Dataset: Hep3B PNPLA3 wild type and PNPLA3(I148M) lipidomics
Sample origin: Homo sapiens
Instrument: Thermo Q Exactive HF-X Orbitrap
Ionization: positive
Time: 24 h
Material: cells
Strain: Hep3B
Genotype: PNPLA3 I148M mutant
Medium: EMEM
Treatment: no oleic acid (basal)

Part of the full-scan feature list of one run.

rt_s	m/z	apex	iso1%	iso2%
938	742.6820	6.7e5	-	-
938	730.6905	6.0e5	-	-
939	669.6290	5.9e6	48	14
939	684.5690	2.4e6	42	14
939	1314.2017	2.2e6	84	46
939	704.6640	6.7e5	41	-
939	771.6376	6.2e5	-	-
940	649.6603	2.2e6	42	10
940	713.6657	1.9e6	40	-
940	802.6810	7.9e5	-	-
940	729.6916	6.1e5	-	-
941	832.6627	7.0e6	51	15
941	792.6708	5.5e6	54	13
941	848.6530	4.1e6	66	-
941	822.6360	1.8e6	50	-
941	1262.1702	8.8e5	68	-
941	608.5976	8.1e5	45	106
941	688.6631	6.1e5	-	-
941	692.6151	5.0e5	-	-
942	594.5817	5.1e6	44	9
942	576.5713	5.1e6	45	13
942	616.5636	4.5e6	46	-
942	638.6200	1.4e6	52	-
942	821.6503	9.7e5	-	-
942	632.5345	5.4e5	54	-
943	820.5066	7.9e5	-	-
943	798.5993	6.1e5	-	-
943	897.6359	5.9e5	-	-
943	972.6436	5.1e5	-	-
944	903.6529	9.5e5	52	-
944	426.3188	6.3e5	48	-
945	688.5867	7.4e5	48	-
945	819.6923	7.0e5	55	-
945	750.6277	5.1e5	44	-
946	813.5674	6.2e5	-	-
946	971.6402	5.7e5	-	-
946	446.8326	5.3e5	-	-
946	203.4173	4.9e5	-	-
947	806.9411	1.1e6	-	-
947	796.5833	7.6e5	67	-
947	807.9336	5.9e5	-	-
947	821.5265	5.5e5	-	-
947	836.1683	5.0e5	-	-
948	631.5271	1.4e6	-	-
948	626.5717	9.1e5	42	-
948	826.6772	8.5e5	59	-
949	939.8475	1.5e6	64	30
949	917.6826	7.0e5	-	-
949	795.6737	6.0e5	41	-
949	633.5805	5.9e5	66	-
949	214.4420	5.7e5	-	-
949	754.5360	4.9e5	-	-
950	748.6211	3.7e6	48	-
950	800.6162	3.5e6	48	-
950	848.6153	3.3e6	65	-
950	902.8176	3.0e6	-	-
950	876.8010	2.7e6	-	-
950	1355.8784	1.1e6	85	36
950	814.5959	7.3e5	-	-
950	214.4457	5.9e5	-	-
950	626.6069	5.1e5	42	-
950	339.2892	5.0e5	-	-
950	1122.7871	4.1e6	70	30
950	664.6353	4.1e6	-	-
950	658.5522	2.1e6	38	13
950	748.5842	1.6e6	55	14
950	652.5873	1.1e6	47	-
950	688.5206	9.0e5	-	-
950	1139.8128	8.2e5	68	32
950	1225.1012	7.7e5	92	50
950	584.5765	7.3e5	57	-
950	262.2530	6.7e5	-	-
950	1251.1173	6.4e5	74	-
950	1144.7703	5.8e5	75	-
951	664.5873	3.9e6	-	-
951	669.5428	3.2e6	49	-
951	1262.1688	1.2e6	72	-
951	605.5115	1.1e6	41	-
951	657.5435	1.1e6	-	-
951	685.5165	1.1e6	53	-
951	1289.1314	8.3e5	82	-
951	916.6774	8.2e5	-	-
951	647.5604	7.7e5	41	-
951	313.2735	5.1e5	-	-
952	690.6036	1.3e6	-	-
952	695.5586	8.8e5	52	-
952	600.5563	6.7e5	-	-
952	341.3049	5.6e5	-	-
952	327.2891	5.3e5	-	-
952	1154.8121	5.0e5	-	-
953	774.6379	1.8e6	51	12
954	1178.8135	7.4e5	64	-
955	850.6304	6.4e6	66	20
955	716.6197	9.7e5	-	-
955	721.5753	7.4e5	-	-
955	912.7075	5.1e5	48	-
957	819.6542	7.6e5	24	-
959	824.6526	3.5e6	51	19
959	810.6535	3.5e6	-	-
959	791.6791	5.9e5	-	-
961	787.7370	6.9e5	43	-
962	811.6611	1.4e6	-	-
962	806.6059	6.9e5	57	-
962	920.6372	4.9e5	69	-
963	850.6686	2.5e6	49	-
963	838.6296	1.4e6	53	-
963	840.7025	1.1e6	35	-
964	818.6535	2.6e6	-	-
964	637.6344	9.1e5	29	-
965	615.5799	1.6e6	-	-
965	839.7003	2.0e6	-	-
965	1006.8597	8.6e5	-	-
966	634.6130	7.0e6	50	13
966	616.6034	6.5e6	46	12
966	1339.8825	4.4e6	83	37
966	1356.9093	2.7e6	78	34
966	678.6506	2.0e6	42	-
966	1361.8644	1.7e6	77	34
966	672.5678	8.7e5	45	-
967	892.6790	2.3e6	-	-
967	960.7352	6.0e5	69	-
967	794.6056	5.7e5	-	-
968	832.6632	3.7e6	58	21
968	630.6178	9.8e5	43	-
969	1152.7980	5.0e6	66	24
969	792.6720	2.0e6	64	25
969	846.5959	1.0e6	70	-
969	1174.7795	6.4e5	76	-
969	986.8854	6.4e5	-	-
970	893.6824	1.4e6	36	-
970	716.6215	5.3e5	-	-
971	690.6033	1.2e6	52	20
971	695.5584	1.1e6	50	-
971	1162.8177	7.9e5	66	-
973	669.5429	1.8e6	39	-
973	664.5873	1.1e6	-	-
973	685.5174	6.7e5	34	-
976	766.6556	1.1e6	57	25
977	707.4909	7.6e5	-	-
978	590.5870	3.0e6	39	9
978	630.5795	2.8e6	46	-
978	608.5977	2.6e6	61	14
978	817.7020	1.4e6	17	22
978	837.6756	1.3e6	34	-
978	660.6291	9.3e5	47	-
978	682.6116	8.7e5	-	-
978	652.6348	7.9e5	45	-
978	642.6198	7.2e5	43	-
978	771.6102	6.1e5	-	-
978	794.6416	5.6e5	51	-
978	824.6974	4.9e5	69	-
979	980.2782	6.7e6	87	83
979	1007.2885	9.1e5	93	83
979	740.6398	9.0e5	52	-
980	835.6663	7.0e6	55	-
980	729.6603	2.6e6	-	-
980	800.6161	1.5e6	49	-
980	868.6782	1.2e6	62	-
980	612.5692	5.3e5	-	-
981	721.5753	6.8e5	51	-
981	572.5763	6.4e5	-	-
982	866.6631	1.0e6	62	-
982	716.6198	9.8e5	-	-
982	961.8313	5.4e5	57	-
983	939.8487	3.8e6	73	25
983	990.7447	1.4e6	61	21
983	956.8751	6.9e5	96	26
985	1270.1032	1.0e6	42	-
985	647.5496	1.0e6	-	-
985	919.8798	6.6e5	64	-
985	1177.8291	5.1e5	64	-
986	1153.8297	5.2e6	74	28
986	1158.7853	3.2e6	67	30
986	367.3206	2.8e6	26	-
986	1294.1116	1.8e6	92	45
987	671.5584	6.5e6	48	11
987	687.5333	2.2e6	43	21
987	632.6338	1.4e6	48	-
987	1118.7920	1.4e6	63	28
987	1320.1271	6.9e5	86	-
987	814.6388	6.5e5	47	-
988	1268.0954	2.1e6	94	-
988	631.5652	1.6e6	44	-
988	846.6222	1.5e6	44	15
988	832.6211	1.3e6	46	-
988	827.7004	5.7e6	-	-
988	648.6284	1.7e6	49	23
988	630.6183	1.4e6	47	-
988	670.6076	8.6e5	-	-
990	616.6028	6.9e6	46	18
990	1216.0654	6.1e6	83	37
990	579.5345	6.0e6	39	9
990	313.2735	5.1e6	23	-
990	635.5010	3.5e6	49	15
990	780.6709	2.3e6	48	16
990	1211.1108	1.6e6	71	-
990	1253.1335	9.7e5	70	37
990	1232.0386	5.9e5	83	-
990	678.6027	5.7e5	31	-
991	1242.0809	5.0e6	87	41
